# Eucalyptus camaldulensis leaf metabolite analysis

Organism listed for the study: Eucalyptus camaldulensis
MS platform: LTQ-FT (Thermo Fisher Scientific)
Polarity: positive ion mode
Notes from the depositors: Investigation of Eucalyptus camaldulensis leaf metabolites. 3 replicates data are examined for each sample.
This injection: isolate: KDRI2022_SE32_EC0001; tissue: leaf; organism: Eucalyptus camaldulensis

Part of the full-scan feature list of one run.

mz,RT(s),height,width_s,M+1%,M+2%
610.295,300,2.9e5,12,-,-
609.281,303,2.0e5,27,36,-
265.016,305,1.6e5,6,-,-
265.016,308,2.7e5,6,-,-
265.016,311,3.3e5,7,26,4
442.796,335,8.5e4,7,-,-
510.784,337,1.0e5,10,-,-
358.835,337,9.9e4,11,-,-
526.758,337,8.5e4,11,-,-
274.873,340,9.9e4,8,-,-
374.809,342,1.0e5,6,-,-
290.847,342,9.3e4,13,-,-
381.078,349,8.3e4,7,-,-
381.080,353,1.3e5,7,-,-
705.186,365,3.3e5,12,28,6
814.284,366,8.7e5,10,39,13
814.239,366,2.8e5,10,33,9
564.214,366,2.3e5,7,24,3
689.212,366,2.3e5,14,31,8
814.268,366,2.2e5,10,38,10
505.177,366,1.8e5,12,17,-
460.166,370,1.7e5,9,17,3
684.257,370,9.8e4,13,24,-
335.095,372,1.1e5,6,-,-
652.230,376,2.9e5,9,24,3
543.133,377,2.1e5,11,15,6
1047.303,377,8.7e4,7,38,-
522.203,379,6.2e5,9,19,3
527.159,379,4.6e5,11,16,-
1026.373,379,3.2e5,8,48,15
681.232,379,3.2e5,9,22,-
685.241,379,2.8e5,9,23,6
1031.329,379,2.4e5,9,38,11
522.185,379,1.1e5,9,20,5
522.196,379,7.8e4,9,-,-
681.201,379,7.8e4,9,-,-
519.179,381,1.7e5,7,16,-
667.230,381,1.3e5,11,32,-
376.038,381,8.4e4,18,21,8
343.124,381,7.9e4,14,-,-
325.113,383,2.5e5,13,-,-
432.208,385,9.7e4,7,-,-
360.150,386,6.9e5,19,14,3
365.106,386,3.9e5,22,12,2
325.114,386,3.2e5,7,6,-
381.080,386,1.7e5,19,13,8
360.141,386,1.6e5,19,14,-
360.147,386,9.7e4,19,17,19
458.187,391,1.1e5,8,20,-
702.267,394,3.0e5,19,25,6
1044.384,394,1.6e5,19,37,12
707.222,396,4.0e5,20,26,6
1049.339,396,1.1e5,12,33,16
707.189,396,8.5e4,16,16,-
376.038,409,9.0e4,24,20,-
316.114,412,8.9e4,7,11,-
378.035,414,8.6e4,57,16,-
291.130,418,2.2e5,14,7,-
497.148,420,3.8e5,9,18,-
475.166,420,1.5e5,7,19,-
492.193,421,3.3e5,9,20,-
662.203,424,9.0e4,8,24,-
662.215,426,5.7e5,9,24,5
332.134,426,2.4e5,5,-,-
667.170,426,2.2e5,13,29,-
340.124,426,1.5e5,7,-,-
662.185,426,1.0e5,9,25,-
308.091,427,5.1e5,5,-,-
308.084,427,1.2e5,5,-,-
376.038,433,1.2e5,14,-,-
376.038,440,1.3e5,21,4,-
376.038,470,1.2e5,11,20,8
376.038,524,1.0e5,10,21,-
376.038,531,1.1e5,15,-,-
376.038,586,1.1e5,41,-,-
376.038,633,7.7e4,9,24,-
376.038,642,9.9e4,27,-,-
376.038,667,9.7e4,10,-,-
376.039,699,9.1e4,7,-,-
376.038,706,9.5e4,21,22,-
376.038,723,9.3e4,21,-,-
376.038,754,9.7e4,23,-,-
539.159,764,1.1e5,10,21,2
534.203,764,8.8e4,10,26,3
709.181,766,7.9e4,27,29,4
704.225,766,7.8e4,24,31,6
376.038,769,1.0e5,19,-,-
376.038,825,9.4e4,7,23,-
668.110,827,8.7e4,11,20,4
335.131,835,9.3e4,36,2,-
335.132,840,8.9e4,13,2,-
376.039,843,1.0e5,7,-,-
376.039,852,1.0e5,6,20,-
376.040,858,1.0e5,6,27,-
376.038,865,1.3e5,16,-,-
376.039,868,1.0e5,8,2,-
464.202,870,1.2e5,14,41,-
353.146,870,9.3e4,12,30,-
575.257,873,1.3e5,11,49,-
467.210,873,8.4e4,14,13,-
